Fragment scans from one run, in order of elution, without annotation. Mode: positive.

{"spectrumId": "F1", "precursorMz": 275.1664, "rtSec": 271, "moz": [273.1449, 154.9459, 218.1082, 195.9305, 212.1096, 155.9161, 160.1317, 177.0478, 227.9248, 273.0896, 157.0663, 175.1357, 195.0966, 165.1240, 193.1970, 170.0554, 175.0856, 200.1636], "intensity": [100.0, 29.4, 29.4, 28.9, 27.8, 26.2, 26.2, 26.2, 26.2, 26.2, 25.7, 25.7, 25.7, 25.1, 25.1, 24.6, 24.6, 24.6]}

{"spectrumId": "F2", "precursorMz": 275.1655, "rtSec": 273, "moz": [273.1427, 209.1217, 266.0953, 257.1176, 273.1783, 273.0981, 142.1338, 207.0928, 218.0873, 216.9366, 193.0833, 237.0983, 263.0975, 109.1064, 231.9232, 201.1105, 234.0923, 237.9541], "intensity": [100.0, 48.1, 44.3, 40.5, 40.5, 38.9, 38.2, 38.2, 35.9, 35.1, 34.4, 34.4, 34.4, 33.6, 33.6, 32.8, 32.8, 32.8]}

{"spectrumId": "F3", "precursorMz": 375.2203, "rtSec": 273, "moz": [373.2010, 264.0248, 332.8795, 151.0340, 72.0203, 203.9571, 109.0628, 240.0804, 258.9238, 295.1725, 331.1899, 263.1620, 276.9369, 246.1140, 334.1407, 340.1742, 327.2424, 137.9439], "intensity": [100.0, 22.9, 22.4, 21.5, 21.0, 21.0, 20.6, 20.6, 20.6, 20.6, 20.1, 19.2, 19.2, 18.2, 18.2, 18.2, 17.8, 17.3]}

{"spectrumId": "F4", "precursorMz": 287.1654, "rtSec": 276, "moz": [285.2771, 257.0183, 98.0940, 260.1098, 175.9896, 220.9296, 203.1277, 285.0434, 125.0971, 223.0795, 199.0551, 211.1160, 268.2975, 207.0955, 123.0443, 251.0484, 206.1971, 147.1118], "intensity": [100.0, 95.4, 85.9, 82.8, 79.7, 79.7, 78.1, 78.1, 76.6, 75.0, 71.9, 71.9, 71.9, 70.3, 68.8, 67.2, 65.7, 64.0]}

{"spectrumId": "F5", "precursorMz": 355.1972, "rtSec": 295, "moz": [335.2189, 289.1764, 295.1907, 325.1822, 307.1862, 290.1786, 249.1495, 231.1355, 173.1301, 250.1490, 127.0727, 131.0840, 288.9125, 233.1500, 167.1022, 187.1148, 308.8718, 93.0723], "intensity": [100.0, 90.6, 83.4, 76.1, 59.4, 55.2, 45.3, 44.3, 42.7, 41.7, 38.6, 38.0, 37.0, 29.7, 29.2, 29.2, 29.2, 28.6]}

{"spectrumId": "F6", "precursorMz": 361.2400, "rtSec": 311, "moz": [359.2170, 159.0730, 301.2214, 127.0751, 153.0759, 169.0435, 276.9323, 247.1974, 115.0414, 157.0886, 161.0950, 227.1680, 287.1276, 297.1876, 161.1355, 187.1232, 139.1105, 284.2883], "intensity": [100.0, 7.8, 6.9, 6.0, 5.9, 5.9, 5.9, 5.8, 5.7, 5.5, 5.3, 5.3, 5.3, 5.3, 5.2, 5.2, 5.1, 5.1]}

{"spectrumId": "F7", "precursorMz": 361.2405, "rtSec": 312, "moz": [359.2186, 199.1144, 256.1865, 173.0949, 275.1727, 217.1565, 285.2226, 226.9490, 245.1582, 223.1274, 263.0781, 127.0751, 359.6888, 156.2018, 192.9119, 242.1541, 317.2319, 146.1095], "intensity": [100.0, 7.5, 7.5, 7.1, 6.8, 6.2, 6.2, 6.1, 6.1, 6.0, 6.0, 5.9, 5.9, 5.7, 5.6, 5.6, 5.5, 5.4]}

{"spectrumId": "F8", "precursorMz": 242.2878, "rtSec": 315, "moz": [242.2843, 162.9721, 186.9058, 117.0247, 116.9687, 223.1575, 143.9979, 173.0690, 186.0768, 215.1029, 159.9681, 183.0862, 237.0988, 217.1335, 134.9752, 216.1404, 181.1551, 207.0045], "intensity": [100.0, 10.2, 7.6, 6.9, 6.4, 6.4, 5.6, 5.6, 5.5, 5.4, 5.2, 5.1, 5.1, 5.0, 4.7, 4.7, 4.6, 4.5]}

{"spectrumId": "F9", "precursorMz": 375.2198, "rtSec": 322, "moz": [373.1990, 329.1727, 289.1759, 290.1805, 319.1859, 355.1995, 209.0823, 358.2078, 174.1385, 119.0852, 289.0969, 261.1518, 329.2398, 91.0519, 173.0962, 187.1040, 233.1492, 290.1401], "intensity": [100.0, 68.4, 45.6, 35.6, 34.8, 28.8, 24.8, 24.4, 22.4, 21.6, 21.6, 21.2, 20.8, 20.4, 20.0, 19.2, 19.2, 19.2]}

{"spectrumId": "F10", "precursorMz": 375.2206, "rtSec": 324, "moz": [373.1971, 329.1686, 279.1573, 301.1816, 293.2129, 268.1054, 361.2644, 313.1823, 346.8248, 177.0899, 197.0387, 290.1775, 319.1821, 211.1393, 351.1675, 61.9226, 161.0621, 291.1853], "intensity": [100.0, 52.9, 48.2, 35.1, 33.0, 28.3, 28.3, 27.8, 27.2, 26.7, 26.7, 25.7, 25.7, 25.1, 24.6, 23.6, 23.6, 23.6]}

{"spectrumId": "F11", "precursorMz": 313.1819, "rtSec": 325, "moz": [311.1923, 222.9789, 247.0818, 247.2570, 175.9530, 229.0739, 236.9147, 295.1864, 157.0887, 247.1256, 175.8633, 122.0970, 265.0641, 134.0794, 263.8601, 265.1743, 275.0392, 239.1993], "intensity": [100.0, 94.4, 94.4, 94.4, 88.9, 87.0, 87.0, 87.0, 83.3, 83.3, 81.5, 77.7, 77.7, 75.9, 72.2, 72.2, 70.4, 68.5]}

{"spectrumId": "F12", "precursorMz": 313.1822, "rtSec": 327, "moz": [290.1948, 177.1325, 311.2162, 248.0557, 140.9145, 151.0733, 270.0548, 275.1608, 226.9462, 177.1139, 211.1483, 239.2363, 263.2010, 292.9987, 138.1451, 105.0638, 201.0797, 286.0833], "intensity": [100.0, 78.4, 77.0, 74.3, 66.2, 66.2, 66.2, 63.5, 62.2, 60.8, 58.1, 56.8, 56.8, 56.8, 55.4, 54.0, 54.0, 54.0]}

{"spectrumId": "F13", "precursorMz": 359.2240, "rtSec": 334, "moz": [357.2059, 295.1659, 302.9270, 322.9043, 318.8827, 163.0741, 200.0846, 277.1359, 328.6555, 49.0675, 161.1356, 191.1111, 336.1741, 131.0910, 209.1575, 341.1957, 137.0595, 176.9762], "intensity": [100.0, 33.7, 30.0, 29.5, 29.0, 28.4, 28.4, 26.8, 26.8, 23.7, 23.7, 23.7, 23.7, 23.2, 23.2, 23.2, 22.6, 22.1]}

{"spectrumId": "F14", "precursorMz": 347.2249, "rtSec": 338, "moz": [281.1969, 297.2116, 263.8672, 171.1137, 253.2143, 189.1248, 193.1143, 144.9192, 286.0166, 155.9984, 183.0838, 136.9503, 299.1671, 345.1470, 331.1761, 222.1451, 256.0727, 267.1524], "intensity": [100.0, 92.9, 91.1, 83.9, 83.9, 82.1, 80.4, 78.6, 78.6, 76.8, 76.8, 75.0, 75.0, 75.0, 73.2, 71.4, 69.6, 69.6]}

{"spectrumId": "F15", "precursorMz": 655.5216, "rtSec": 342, "moz": [339.2503, 340.2513, 341.2148, 290.9242, 265.9431, 249.1290, 510.1805, 341.2553, 306.1467, 393.1361, 401.2396, 355.1460, 402.2409, 653.2806, 340.7989, 349.2052, 652.4568, 612.8438], "intensity": [100.0, 22.5, 10.9, 7.6, 7.3, 7.1, 7.1, 7.0, 6.7, 6.7, 6.7, 6.5, 6.4, 6.2, 6.0, 6.0, 6.0, 5.8]}

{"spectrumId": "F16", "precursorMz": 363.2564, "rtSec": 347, "moz": [361.2300, 226.9477, 361.2927, 341.1220, 322.8719, 206.1288, 361.1819, 297.1873, 305.1687, 353.9855, 215.0997, 230.0690, 253.1502, 115.0606, 190.9432, 236.8870, 283.1585, 273.1872], "intensity": [100.0, 14.5, 12.0, 11.4, 11.2, 10.4, 9.4, 9.2, 9.0, 9.0, 8.8, 8.8, 8.8, 8.6, 8.6, 8.6, 8.6, 8.4]}

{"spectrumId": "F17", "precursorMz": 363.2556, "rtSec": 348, "moz": [361.2293, 143.0702, 320.1525, 297.1900, 289.1715, 148.0792, 158.9640, 175.1065, 268.9894, 286.9825, 239.1715, 240.1883, 317.2106, 331.3380, 343.2242, 157.0961, 191.1055, 226.9490], "intensity": [100.0, 11.3, 9.8, 9.6, 9.4, 9.0, 9.0, 9.0, 8.9, 8.9, 8.7, 8.7, 8.7, 8.7, 8.7, 8.1, 8.1, 8.1]}

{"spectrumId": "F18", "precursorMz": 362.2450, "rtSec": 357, "moz": [360.2230, 359.2193, 358.2097, 357.2033, 226.9460, 286.3094, 257.1949, 225.1483, 253.1445, 343.2159, 211.1140, 286.9227, 199.1515, 303.1875, 156.1351, 267.2759, 296.2138, 347.2687], "intensity": [100.0, 74.9, 39.5, 28.0, 14.5, 12.9, 11.9, 11.7, 10.9, 10.9, 10.7, 10.5, 10.3, 9.9, 9.7, 9.7, 9.7, 9.7]}

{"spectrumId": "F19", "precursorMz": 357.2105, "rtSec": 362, "moz": [275.2068, 291.1892, 147.0786, 355.2232, 111.1158, 313.1692, 161.0936, 223.1250, 288.9177, 354.9307, 151.1127, 235.1356, 278.2275, 321.2509, 194.1334, 313.2115, 177.1222, 237.1603], "intensity": [100.0, 100.0, 98.0, 98.0, 96.1, 96.1, 88.2, 88.2, 88.2, 88.2, 86.3, 86.3, 84.3, 84.3, 82.4, 80.4, 78.4, 78.4]}

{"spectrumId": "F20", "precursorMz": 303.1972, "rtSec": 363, "moz": [303.1931, 301.1770, 217.1188, 147.1171, 245.0765, 258.2746, 301.1271, 246.0539, 252.1414, 243.2087, 159.1285, 176.1566, 159.0908, 155.0847, 254.0729, 177.0797, 260.2808, 133.1019], "intensity": [100.0, 14.9, 11.2, 10.9, 10.9, 10.2, 9.2, 7.7, 7.5, 7.2, 6.7, 6.7, 6.4, 6.3, 6.1, 5.9, 5.9, 5.7]}

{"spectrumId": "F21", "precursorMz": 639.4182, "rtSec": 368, "moz": [359.2182, 361.2333, 362.2337, 301.1358, 360.2236, 303.1896, 302.1440, 364.2420, 468.7625, 308.9067, 362.9380, 261.0415, 553.3304, 365.2736, 191.1465, 379.1772, 361.4305, 363.1087], "intensity": [100.0, 59.5, 28.0, 18.2, 16.1, 10.3, 9.4, 8.8, 8.5, 8.1, 7.6, 6.8, 6.8, 6.3, 6.1, 6.1, 6.0, 6.0]}

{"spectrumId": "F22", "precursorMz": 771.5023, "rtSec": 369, "moz": [301.1313, 638.6557, 226.9458, 489.2389, 133.0671, 251.1242, 482.7628, 629.3246, 372.7828, 498.2518, 376.8904, 493.3769, 359.0999, 401.2389, 248.2121, 568.2666, 259.1062, 662.8524], "intensity": [100.0, 100.0, 94.7, 89.3, 85.8, 83.9, 80.4, 80.4, 78.6, 78.6, 76.8, 75.0, 73.2, 73.2, 69.7, 69.7, 67.9, 67.9]}

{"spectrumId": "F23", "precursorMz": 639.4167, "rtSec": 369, "moz": [361.2342, 359.2186, 361.1876, 360.2179, 362.2357, 301.1353, 245.0754, 246.2156, 320.1202, 210.1110, 261.0402, 402.2202, 410.0778, 177.1243, 365.1370, 636.3994, 302.1379, 507.1183], "intensity": [100.0, 94.0, 28.0, 26.6, 23.6, 18.1, 12.0, 10.7, 9.0, 8.2, 8.2, 8.2, 8.2, 7.9, 7.4, 7.4, 7.1, 7.1]}

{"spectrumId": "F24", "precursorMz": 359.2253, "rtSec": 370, "moz": [301.1402, 302.1417, 135.0790, 357.2041, 288.9189, 331.2183, 215.1229, 240.1635, 157.1060, 279.0839, 160.1314, 208.9097, 254.1390, 272.0927, 342.1703, 139.0752, 220.9298, 189.1225], "intensity": [100.0, 22.2, 9.9, 8.5, 7.5, 6.9, 5.9, 5.6, 5.5, 5.2, 5.1, 5.1, 5.0, 5.0, 5.0, 4.9, 4.9, 4.8]}

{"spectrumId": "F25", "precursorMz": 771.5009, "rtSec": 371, "moz": [247.2192, 165.0879, 726.7929, 767.6196, 278.2167, 220.9239, 768.6014, 401.2444, 489.8512, 338.8722, 767.5283, 451.2578, 593.1331, 353.1732, 417.9585, 475.9131, 301.1373, 577.3027], "intensity": [100.0, 93.2, 79.6, 79.6, 76.3, 72.9, 72.9, 71.2, 71.2, 69.5, 69.5, 67.8, 67.8, 64.4, 64.4, 64.4, 62.7, 62.7]}

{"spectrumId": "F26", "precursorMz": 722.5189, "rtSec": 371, "moz": [226.9489, 291.2342, 301.1361, 121.0705, 447.2565, 344.1944, 573.4214, 302.1407, 443.2770, 388.2104, 247.2098, 265.9459, 226.1221, 249.1098, 393.2500, 491.3103, 508.8141, 552.1658], "intensity": [100.0, 86.1, 72.2, 46.1, 43.5, 42.6, 42.6, 40.9, 40.9, 40.0, 39.1, 39.1, 37.4, 36.5, 36.5, 36.5, 36.5, 36.5]}

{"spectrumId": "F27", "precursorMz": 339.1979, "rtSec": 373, "moz": [301.1404, 291.1891, 337.2320, 319.2280, 109.0607, 275.1966, 295.2253, 302.1426, 121.1034, 251.1495, 320.2244, 293.1980, 277.2172, 337.1122, 123.0807, 240.1049, 300.1342, 220.9416], "intensity": [100.0, 19.8, 18.3, 13.9, 12.1, 11.0, 10.2, 10.0, 9.5, 9.4, 9.0, 7.0, 6.8, 6.7, 6.6, 6.3, 6.2, 6.1]}

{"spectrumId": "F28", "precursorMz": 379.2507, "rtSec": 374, "moz": [301.1407, 302.1452, 377.2274, 191.1044, 361.2493, 187.0660, 158.1079, 287.2421, 249.1479, 223.0946, 151.0682, 305.2033, 135.1160, 300.1997, 360.2400, 195.1407, 297.1830, 362.2108], "intensity": [100.0, 26.8, 19.9, 13.4, 12.3, 10.2, 8.8, 8.8, 8.6, 8.4, 8.2, 8.2, 7.8, 7.8, 7.6, 7.4, 7.4, 7.4]}

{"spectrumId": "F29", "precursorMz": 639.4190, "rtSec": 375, "moz": [359.2188, 361.2343, 363.2551, 358.2038, 362.2411, 365.2640, 301.1436, 325.0648, 379.2569, 447.8197, 507.0345, 288.9254, 290.1476, 294.9782, 175.1094, 230.1206, 303.1490, 360.2251], "intensity": [100.0, 64.3, 49.8, 21.9, 21.9, 20.1, 19.7, 18.2, 18.2, 17.8, 17.8, 17.1, 16.7, 16.7, 16.4, 16.4, 16.4, 16.4]}

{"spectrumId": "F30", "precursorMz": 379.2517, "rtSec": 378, "moz": [291.1558, 301.1409, 377.2276, 191.1017, 361.2351, 317.2108, 264.1640, 249.1414, 292.1585, 275.1990, 333.2078, 362.2403, 194.1239, 265.1365, 192.1093, 291.2121, 377.1824, 215.1843], "intensity": [100.0, 34.9, 31.0, 22.8, 19.9, 16.7, 16.2, 15.9, 14.2, 11.0, 10.2, 10.2, 9.8, 9.1, 9.0, 8.1, 8.0, 7.8]}

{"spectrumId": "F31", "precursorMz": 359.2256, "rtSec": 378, "moz": [357.1999, 220.9359, 186.0765, 260.8876, 301.1373, 145.0649, 315.1988, 141.0728, 179.0181, 259.2155, 263.2848, 158.9651, 288.9227, 179.2019, 303.2352, 313.1896, 325.2725, 339.2609], "intensity": [100.0, 34.7, 34.1, 28.8, 28.8, 27.7, 27.7, 26.5, 24.7, 24.7, 24.1, 23.5, 23.5, 22.9, 22.9, 22.9, 22.9, 22.9]}

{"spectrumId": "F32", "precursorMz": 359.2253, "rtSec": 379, "moz": [357.2014, 166.0869, 357.1415, 219.2646, 220.9388, 352.9043, 177.0927, 226.9559, 271.9452, 254.1551, 179.1300, 207.1015, 267.3111, 292.9168, 301.1296, 143.0798, 211.0441, 288.1370], "intensity": [100.0, 15.6, 14.1, 13.7, 13.7, 13.4, 12.5, 12.5, 12.0, 11.8, 11.6, 11.6, 11.6, 11.3, 11.1, 10.8, 10.8, 10.8]}

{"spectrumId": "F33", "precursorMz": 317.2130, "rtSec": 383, "moz": [315.2226, 315.1893, 128.8921, 183.8973, 161.0722, 229.0164, 158.1254, 315.1055, 157.0835, 167.1066, 209.1284, 151.0731, 171.1131, 237.0063, 131.0818, 202.8840, 201.1330, 188.1537], "intensity": [100.0, 98.1, 25.9, 25.9, 25.5, 25.0, 24.0, 24.0, 22.1, 22.1, 22.1, 21.6, 21.6, 21.6, 20.7, 20.7, 20.2, 19.2]}

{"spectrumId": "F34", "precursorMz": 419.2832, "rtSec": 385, "moz": [417.2308, 276.1294, 294.1375, 276.1526, 325.1827, 373.2445, 359.1003, 209.1113, 271.2039, 299.1628, 150.0256, 167.0681, 141.0491, 170.9232, 317.2852, 350.2136, 375.1811, 205.1214], "intensity": [100.0, 48.9, 44.5, 39.4, 38.7, 38.7, 37.2, 36.5, 35.0, 35.0, 34.3, 34.3, 33.6, 33.6, 32.9, 32.1, 32.1, 31.4]}

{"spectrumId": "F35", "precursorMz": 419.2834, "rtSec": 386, "moz": [275.1242, 319.1472, 319.1885, 333.1712, 284.8795, 417.2057, 413.9812, 345.4294, 143.0965, 263.1494, 294.1411, 330.9798, 367.6711, 174.1415, 236.0976, 150.0233, 372.3763, 273.1381], "intensity": [100.0, 49.1, 40.3, 34.6, 33.3, 33.3, 32.7, 32.1, 31.5, 31.5, 31.5, 31.5, 31.5, 30.8, 30.8, 30.2, 30.2, 28.9]}

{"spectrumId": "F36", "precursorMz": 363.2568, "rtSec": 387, "moz": [361.2381, 158.9657, 135.0792, 275.1978, 197.0697, 286.3081, 226.9500, 313.1195, 289.1380, 121.1029, 203.1254, 161.9122, 345.2408, 357.1120, 304.0678, 297.1835, 159.9630, 287.2089], "intensity": [100.0, 60.4, 55.2, 53.0, 49.2, 46.3, 41.0, 39.6, 38.8, 37.3, 37.3, 36.6, 34.3, 34.3, 33.6, 32.8, 32.1, 32.1]}

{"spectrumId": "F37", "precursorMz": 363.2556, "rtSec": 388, "moz": [361.2321, 158.9620, 321.2034, 220.9065, 326.9081, 361.1650, 133.1018, 213.0898, 287.3135, 189.0888, 171.1186, 109.0629, 138.0563, 146.1194, 177.9998, 256.0085, 317.2217, 345.2362], "intensity": [100.0, 33.7, 31.7, 25.6, 22.8, 22.8, 21.1, 21.1, 21.1, 20.7, 20.3, 19.5, 19.5, 18.7, 18.7, 18.3, 18.3, 18.3]}

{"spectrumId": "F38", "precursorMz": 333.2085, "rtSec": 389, "moz": [245.1133, 331.2232, 315.1879, 217.1215, 121.0217, 246.1154, 331.1832, 163.0724, 176.1188, 175.1091, 234.0984, 239.1032, 201.1218, 247.1223, 240.0957, 153.1301, 173.8656, 216.0756], "intensity": [100.0, 34.5, 13.6, 12.2, 11.8, 11.8, 10.9, 9.6, 8.8, 8.7, 7.3, 6.9, 6.0, 6.0, 5.8, 5.7, 5.7, 5.7]}

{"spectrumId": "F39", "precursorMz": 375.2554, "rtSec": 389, "moz": [373.2317, 373.1935, 251.1937, 231.1388, 235.1410, 228.0356, 275.0720, 291.1548, 334.0970, 217.0392, 221.2287, 335.1965, 360.2174, 207.1043, 245.1457, 311.0622, 331.1532, 332.8794], "intensity": [100.0, 49.5, 30.7, 25.7, 25.2, 24.8, 24.8, 23.4, 22.5, 20.6, 20.2, 20.2, 20.2, 19.7, 19.3, 19.3, 19.3, 19.3]}

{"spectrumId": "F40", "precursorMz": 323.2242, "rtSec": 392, "moz": [197.0742, 321.2365, 321.1931, 245.0172, 123.1169, 211.1156, 277.0917, 285.2815, 177.1291, 160.1292, 175.0532, 212.9762, 244.1799, 251.1929, 321.1422, 124.0794, 275.8970, 305.1989], "intensity": [100.0, 81.5, 77.2, 60.8, 59.8, 54.3, 53.3, 48.9, 46.7, 44.6, 44.6, 44.6, 44.6, 44.6, 43.5, 41.3, 41.3, 41.3]}

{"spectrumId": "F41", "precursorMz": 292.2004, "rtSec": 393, "moz": [247.1639, 248.1707, 277.2209, 104.9410, 163.1472, 140.1024, 151.1144, 171.0918, 174.0146, 143.1292, 155.1087, 223.0910, 133.0668, 136.9564, 212.0942, 91.0574, 290.1800, 149.0902], "intensity": [100.0, 63.7, 52.2, 48.7, 47.8, 46.0, 43.3, 42.5, 41.6, 39.8, 39.8, 39.8, 38.9, 37.2, 37.2, 36.3, 36.3, 35.4]}

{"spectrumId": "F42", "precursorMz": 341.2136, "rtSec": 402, "moz": [339.1852, 149.1394, 323.9274, 339.1574, 117.0739, 205.1325, 228.1798, 339.2444, 292.1974, 301.1410, 241.1885, 121.0676, 183.1127, 278.2332, 298.8596, 129.0819, 159.1130, 165.1134], "intensity": [100.0, 81.4, 74.4, 74.4, 72.1, 66.3, 62.8, 61.6, 60.5, 60.5, 59.3, 57.0, 57.0, 57.0, 57.0, 55.8, 55.8, 55.8]}

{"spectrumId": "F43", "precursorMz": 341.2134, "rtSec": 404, "moz": [339.1880, 339.2409, 201.1495, 202.1423, 127.0304, 275.1978, 278.2172, 261.1805, 158.1207, 253.1441, 277.2156, 129.0460, 161.1331, 207.1304, 209.0741, 225.1569, 326.1744, 156.1075], "intensity": [100.0, 72.8, 71.1, 66.6, 50.0, 49.1, 43.9, 41.2, 39.5, 39.5, 39.5, 38.6, 38.6, 37.7, 36.8, 36.8, 36.8, 35.9]}

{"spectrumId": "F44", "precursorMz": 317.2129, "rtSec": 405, "moz": [317.2092, 315.1954, 315.2262, 173.0927, 315.1078, 238.1654, 99.0825, 117.0678, 294.1791, 161.0651, 302.1451, 173.1294, 252.8912, 314.1068, 111.0843, 183.1133, 137.0947, 196.1184], "intensity": [100.0, 61.0, 31.9, 11.8, 8.1, 8.0, 7.4, 6.7, 6.6, 6.2, 5.9, 5.7, 5.6, 5.6, 5.3, 5.2, 5.1, 5.1]}

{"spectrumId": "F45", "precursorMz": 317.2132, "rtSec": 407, "moz": [315.1908, 315.2217, 237.1595, 255.1702, 315.1035, 213.1283, 159.1100, 171.1123, 273.1795, 183.1131, 201.1221, 252.2520, 265.1032, 251.8191, 131.0843, 279.1010, 185.0965, 291.9096], "intensity": [100.0, 80.6, 50.9, 37.8, 28.7, 27.2, 26.6, 23.7, 21.2, 20.9, 19.7, 17.8, 16.9, 15.9, 15.6, 15.0, 14.4, 14.1]}

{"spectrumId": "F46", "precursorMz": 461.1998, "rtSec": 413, "moz": [356.1166, 461.2035, 357.1194, 358.1154, 299.8036, 392.2486, 192.9977, 263.0751, 221.1401, 356.1647, 355.1138, 438.2595, 445.3671, 243.2115, 454.2101, 427.2918, 446.2832, 383.1804], "intensity": [100.0, 31.7, 30.2, 18.7, 8.6, 7.8, 7.7, 7.7, 7.4, 7.2, 6.9, 6.4, 6.3, 6.1, 6.0, 5.8, 5.8, 5.5]}

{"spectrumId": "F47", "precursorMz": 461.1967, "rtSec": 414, "moz": [356.1157, 357.1200, 358.1179, 357.1608, 459.2729, 407.2178, 266.1540, 408.0335, 105.0699, 353.1662, 246.8629, 159.0831, 215.0852, 359.1201, 363.2005, 315.1866, 355.1266, 358.1808], "intensity": [100.0, 46.4, 20.6, 7.5, 6.1, 5.3, 4.8, 4.8, 4.4, 4.4, 4.3, 4.0, 3.9, 3.8, 3.6, 3.6, 3.6, 3.6]}

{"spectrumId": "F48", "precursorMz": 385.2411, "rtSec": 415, "moz": [309.2020, 374.1257, 342.1228, 383.2194, 317.2074, 238.2953, 383.2677, 230.1234, 297.2829, 371.2095, 383.1725, 324.3329, 354.3753, 119.0875, 310.2090, 335.0256, 359.1382, 205.0132], "intensity": [100.0, 19.9, 19.5, 18.7, 18.0, 16.9, 16.9, 16.2, 16.2, 16.2, 16.2, 15.1, 14.3, 14.0, 14.0, 14.0, 14.0, 13.6]}

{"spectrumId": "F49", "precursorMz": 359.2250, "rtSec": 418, "moz": [357.2013, 303.1693, 279.1937, 247.9521, 268.0860, 209.2264, 288.9174, 356.8070, 227.0959, 314.9107, 152.0631, 356.3635, 356.3929, 293.2028, 302.3070, 331.2220, 357.1537, 131.0795], "intensity": [100.0, 48.9, 27.5, 23.3, 22.5, 22.1, 22.1, 20.2, 19.5, 18.7, 17.9, 16.4, 16.4, 16.0, 16.0, 16.0, 16.0, 15.6]}

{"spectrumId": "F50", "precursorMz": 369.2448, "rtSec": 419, "moz": [369.2397, 301.1385, 297.8732, 285.1446, 243.0592, 214.1578, 261.1222, 237.1627, 309.1975, 166.0791, 168.9953, 199.0891, 341.1109, 163.8654, 219.1408, 249.1099, 305.1304, 325.3224], "intensity": [100.0, 10.5, 8.0, 7.7, 7.6, 7.4, 7.2, 7.1, 6.9, 6.6, 6.6, 6.6, 6.6, 6.4, 6.4, 6.4, 6.4, 6.4]}

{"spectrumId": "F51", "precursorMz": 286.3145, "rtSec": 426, "moz": [286.3106, 284.3303, 284.2889, 187.1563, 269.2447, 84.9002, 221.1050, 113.0585, 159.1286, 182.8602, 269.1794, 170.9678, 213.1314, 216.9137, 182.1154, 195.1774, 151.1445, 249.0351], "intensity": [100.0, 13.1, 4.6, 2.4, 2.0, 2.0, 2.0, 1.9, 1.9, 1.8, 1.8, 1.6, 1.6, 1.6, 1.5, 1.5, 1.5, 1.5]}

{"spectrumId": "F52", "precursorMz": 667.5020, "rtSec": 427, "moz": [345.2379, 341.2056, 346.2397, 343.2238, 665.3780, 347.2441, 342.2148, 148.0893, 193.9420, 219.1384, 347.1731, 353.2116, 647.3585, 344.1806, 349.1945, 311.2560, 623.4836, 664.4183], "intensity": [100.0, 27.2, 23.4, 13.4, 12.1, 8.9, 7.4, 5.6, 5.6, 5.6, 5.4, 4.8, 4.8, 4.7, 4.5, 4.4, 4.4, 4.4]}

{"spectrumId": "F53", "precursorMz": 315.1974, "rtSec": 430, "moz": [315.1929, 239.1116, 313.2112, 240.1058, 161.0594, 197.0981, 313.1765, 255.0641, 245.0718, 211.0794, 231.9138, 254.0479, 275.9484, 243.0508, 103.0521, 261.0588, 175.0043, 290.0599], "intensity": [100.0, 21.2, 14.5, 8.2, 8.1, 7.7, 7.1, 6.9, 6.4, 6.3, 5.9, 5.9, 5.8, 5.7, 5.5, 5.4, 5.3, 5.3]}

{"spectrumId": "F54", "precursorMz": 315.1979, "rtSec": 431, "moz": [239.1048, 105.0716, 240.1089, 128.0599, 123.0513, 313.2131, 313.1736, 221.0929, 282.0080, 144.0959, 313.3450, 121.0964, 142.0723, 161.0620, 168.1015, 149.0547, 222.1032, 313.2640], "intensity": [100.0, 23.1, 18.4, 16.2, 11.9, 10.9, 10.7, 10.0, 9.7, 9.5, 9.0, 8.4, 8.4, 8.4, 8.2, 8.0, 8.0, 7.4]}

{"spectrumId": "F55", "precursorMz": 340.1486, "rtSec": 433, "moz": [293.2076, 337.2348, 294.2097, 322.2423, 295.2065, 338.2385, 189.1230, 301.1388, 293.0186, 253.0201, 185.1300, 217.1433, 275.1979, 135.0097, 94.0560, 136.0777, 195.1378, 250.1914], "intensity": [100.0, 18.3, 16.6, 13.3, 12.1, 11.8, 11.6, 9.7, 8.5, 8.3, 8.1, 8.1, 8.1, 7.8, 7.7, 7.7, 7.5, 7.5]}

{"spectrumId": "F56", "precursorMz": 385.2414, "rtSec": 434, "moz": [339.1925, 383.2183, 257.1464, 367.2214, 340.1945, 313.1742, 167.0630, 341.1984, 289.1311, 298.1924, 327.1962, 317.2002, 217.1142, 299.1973, 368.2245, 281.1881, 328.2033, 338.1827], "intensity": [100.0, 52.6, 19.2, 18.9, 18.0, 14.7, 13.2, 11.6, 11.1, 11.1, 10.4, 9.9, 9.8, 9.3, 9.3, 9.1, 8.9, 8.7]}

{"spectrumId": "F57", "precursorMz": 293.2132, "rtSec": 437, "moz": [291.1600, 226.9535, 229.1972, 135.1175, 158.9574, 159.1152, 230.1987, 161.1303, 231.1841, 197.0778, 247.1675, 174.0834, 275.1875, 137.0966, 211.8195, 117.9628, 135.0859, 150.0255], "intensity": [100.0, 66.0, 53.0, 52.0, 49.0, 48.0, 48.0, 47.0, 47.0, 45.0, 45.0, 43.0, 41.0, 40.0, 40.0, 39.0, 39.0, 39.0]}

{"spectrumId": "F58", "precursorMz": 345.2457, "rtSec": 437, "moz": [343.2201, 286.3119, 299.1956, 199.1480, 93.0704, 198.1354, 189.1022, 170.0966, 326.1990, 160.1138, 185.1328, 169.1073, 222.1355, 234.1562, 276.1557, 262.7682, 225.1296, 157.0910], "intensity": [100.0, 35.6, 32.2, 28.7, 25.2, 24.3, 21.3, 20.4, 20.4, 20.0, 20.0, 19.6, 19.6, 19.6, 19.6, 19.1, 18.7, 17.8]}

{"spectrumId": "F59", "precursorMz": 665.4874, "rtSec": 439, "moz": [361.2321, 663.4557, 195.0990, 647.4376, 329.1940, 453.3064, 385.2318, 347.1844, 275.1577, 331.2146, 327.1846, 348.1455, 343.2305, 345.2365, 663.2984, 620.3945, 128.1520, 194.1245], "intensity": [100.0, 94.5, 62.7, 52.7, 51.6, 50.5, 49.5, 48.4, 47.3, 47.3, 46.2, 45.0, 43.9, 43.9, 43.9, 42.9, 41.8, 41.8]}

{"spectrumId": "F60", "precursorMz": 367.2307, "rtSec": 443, "moz": [293.2084, 275.1625, 301.2092, 294.2126, 303.2298, 255.2126, 347.2623, 364.2591, 319.2269, 332.9181, 97.9925, 273.7466, 365.2793, 250.9792, 344.2203, 348.1605, 365.1714, 321.2003], "intensity": [100.0, 17.4, 13.9, 8.3, 6.5, 6.1, 6.1, 6.1, 6.0, 6.0, 5.6, 5.6, 5.5, 5.4, 5.4, 5.4, 5.4, 5.2]}

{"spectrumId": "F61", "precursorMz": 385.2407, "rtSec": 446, "moz": [219.0990, 259.1301, 385.2361, 220.1021, 218.1263, 367.2221, 178.0957, 207.0932, 213.1284, 369.2339, 276.1677, 123.0491, 282.3190, 309.1772, 159.1234, 268.9279, 292.1186, 220.1419], "intensity": [100.0, 79.9, 75.4, 41.5, 25.5, 22.2, 16.5, 16.5, 16.0, 12.6, 11.0, 10.8, 10.5, 10.5, 10.2, 10.2, 10.2, 10.0]}

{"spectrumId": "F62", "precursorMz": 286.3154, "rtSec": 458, "moz": [284.2968, 207.1717, 239.2020, 189.1678, 271.1839, 231.9472, 268.3013, 105.0717, 216.2130, 165.1262, 176.1508, 143.0843, 220.9415, 111.0839, 269.3059, 165.1620, 218.8755, 183.1180], "intensity": [100.0, 89.1, 89.1, 75.9, 72.3, 68.7, 68.7, 61.5, 60.2, 57.8, 55.4, 54.2, 54.2, 51.8, 50.6, 48.2, 48.2, 44.6]}

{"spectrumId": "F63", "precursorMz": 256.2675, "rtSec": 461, "moz": [75.9817, 93.0685, 111.0819, 186.1862, 117.0739, 123.1107, 199.0975, 200.1970], "intensity": [100.0, 98.0, 98.0, 96.0, 86.0, 84.0, 80.0, 80.0]}

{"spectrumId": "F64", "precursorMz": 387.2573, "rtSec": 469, "moz": [299.1607, 258.1572, 300.1647, 217.1190, 369.2391, 221.1144, 287.1634, 218.1265, 302.1824, 370.2474, 371.2404, 181.0840, 233.1131, 260.1682, 201.1220, 259.1614, 177.0907, 229.1178], "intensity": [100.0, 36.9, 20.2, 18.2, 13.0, 9.1, 9.0, 7.3, 6.8, 6.3, 4.9, 4.9, 4.8, 4.8, 4.7, 4.7, 4.4, 4.2]}

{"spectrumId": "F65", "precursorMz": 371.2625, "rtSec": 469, "moz": [369.2368, 369.2046, 195.1243, 245.1573, 322.1930, 143.0822, 251.2003, 368.6792, 299.2353, 239.1378, 302.2104, 117.0805, 326.2390, 297.7670, 353.3682, 307.2244, 354.7951, 158.1006], "intensity": [100.0, 41.1, 31.9, 30.9, 30.4, 26.6, 26.6, 25.6, 25.1, 24.7, 24.7, 23.7, 23.7, 23.2, 23.2, 22.7, 22.2, 21.7]}

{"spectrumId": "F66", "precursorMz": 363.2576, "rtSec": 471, "moz": [275.1610, 234.1582, 276.1644, 345.2388, 346.2443, 274.1520, 361.2324, 263.1591, 277.2149, 259.1996, 233.1506, 303.1927, 247.1666, 245.1531, 289.1809, 305.2454, 180.1116, 195.1007], "intensity": [100.0, 21.3, 14.8, 12.1, 7.1, 6.6, 5.6, 4.9, 4.8, 4.4, 4.2, 4.1, 4.0, 3.8, 3.4, 3.2, 2.8, 2.5]}

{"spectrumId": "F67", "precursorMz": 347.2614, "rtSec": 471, "moz": [345.2362, 301.2127, 245.1864, 131.0892, 345.1090, 143.0869, 345.2923, 233.1590, 288.9247, 145.0961, 239.2270, 329.2443, 145.0626, 205.1574, 167.0862, 224.8313, 91.0691, 141.1295], "intensity": [100.0, 30.0, 25.6, 21.9, 21.2, 20.0, 18.7, 17.5, 17.5, 16.6, 16.6, 16.6, 16.2, 16.2, 15.6, 15.6, 15.3, 15.3]}

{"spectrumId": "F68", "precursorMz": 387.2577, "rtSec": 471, "moz": [299.1608, 385.2341, 300.1609, 276.1659, 138.0632, 328.8070, 194.0886, 180.1062, 181.0905, 298.1722, 199.9297, 257.2198, 211.1077, 260.1745, 385.1768, 137.0944, 175.9530, 193.1221], "intensity": [100.0, 79.1, 76.1, 51.5, 48.5, 45.5, 41.8, 38.8, 38.8, 38.8, 37.3, 37.3, 34.3, 34.3, 34.3, 32.8, 32.8, 32.8]}

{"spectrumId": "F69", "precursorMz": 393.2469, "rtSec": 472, "moz": [390.2679, 323.2511, 346.2396, 247.1317, 279.1172, 181.1574, 249.1445, 269.9206, 159.1081, 301.6948, 368.3083, 222.1177, 281.2393, 366.2943, 351.1640, 351.2386, 381.1841, 389.2740], "intensity": [100.0, 53.4, 50.0, 44.9, 40.7, 39.8, 39.0, 38.1, 37.3, 36.4, 36.4, 35.6, 35.6, 35.6, 34.8, 34.8, 34.8, 34.8]}

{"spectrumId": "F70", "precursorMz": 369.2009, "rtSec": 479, "moz": [263.1300, 207.1765, 264.1335, 313.1700, 337.1707, 247.1360, 282.1491, 189.1585, 281.1450, 253.2106, 312.2400, 173.0735, 311.2321, 197.1361, 208.1793, 277.1814, 279.1612, 327.2237], "intensity": [100.0, 61.7, 61.7, 49.7, 46.3, 41.7, 38.9, 38.3, 38.3, 37.2, 32.0, 31.4, 31.4, 30.9, 30.3, 28.0, 28.0, 27.4]}

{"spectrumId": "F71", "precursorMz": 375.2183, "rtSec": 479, "moz": [307.2214, 308.2224, 253.2143, 373.2935, 165.1720, 93.0683, 70.0591, 221.0862, 327.2253, 93.0126, 373.1776, 343.1847, 305.7558, 121.9933, 359.1786, 373.2617, 251.1774, 275.1606], "intensity": [100.0, 24.5, 7.1, 6.1, 5.7, 5.5, 5.4, 5.4, 5.3, 5.1, 5.1, 4.8, 4.6, 4.4, 4.3, 4.3, 4.2, 4.2]}

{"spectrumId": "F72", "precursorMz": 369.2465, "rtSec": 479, "moz": [307.2233, 311.2339, 253.2121, 263.1297, 281.1396, 254.2145, 189.1604, 295.1603, 162.0965, 337.1646, 277.2188, 109.1020, 145.9672, 165.0210, 261.1151, 245.1233, 287.1571, 314.0945], "intensity": [100.0, 76.0, 69.0, 69.0, 58.2, 51.3, 50.6, 46.8, 38.0, 36.1, 34.2, 32.3, 31.7, 31.7, 31.7, 31.0, 31.0, 31.0]}

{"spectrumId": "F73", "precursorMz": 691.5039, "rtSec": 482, "moz": [345.2374, 369.2420, 346.2413, 370.2357, 368.2189, 307.2211, 363.2626, 360.1714, 234.1132, 567.2748, 329.8573, 367.2314, 369.1975, 674.3691, 352.4026, 687.3849, 661.3665, 407.1324], "intensity": [100.0, 69.6, 34.3, 15.3, 10.7, 9.6, 9.6, 9.2, 8.9, 8.7, 8.5, 8.5, 8.1, 8.1, 7.8, 7.6, 7.4, 7.2]}

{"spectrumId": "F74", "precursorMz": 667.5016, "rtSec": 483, "moz": [345.2388, 346.2428, 307.2225, 387.2093, 347.2507, 385.2126, 205.1185, 358.1203, 219.0970, 308.2350, 380.2132, 521.2807], "intensity": [100.0, 30.1, 14.0, 6.3, 4.0, 3.1, 3.0, 2.4, 2.3, 2.3, 2.3, 2.0]}

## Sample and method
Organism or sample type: Cyanobacteria
MS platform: maXis
Study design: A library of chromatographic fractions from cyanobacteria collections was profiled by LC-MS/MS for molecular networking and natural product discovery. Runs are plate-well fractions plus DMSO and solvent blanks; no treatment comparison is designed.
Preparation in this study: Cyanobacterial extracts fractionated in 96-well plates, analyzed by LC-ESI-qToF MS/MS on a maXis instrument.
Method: LC-ESI-qToF MS/MS, maXis
Project: Cyanobacteria
Accession: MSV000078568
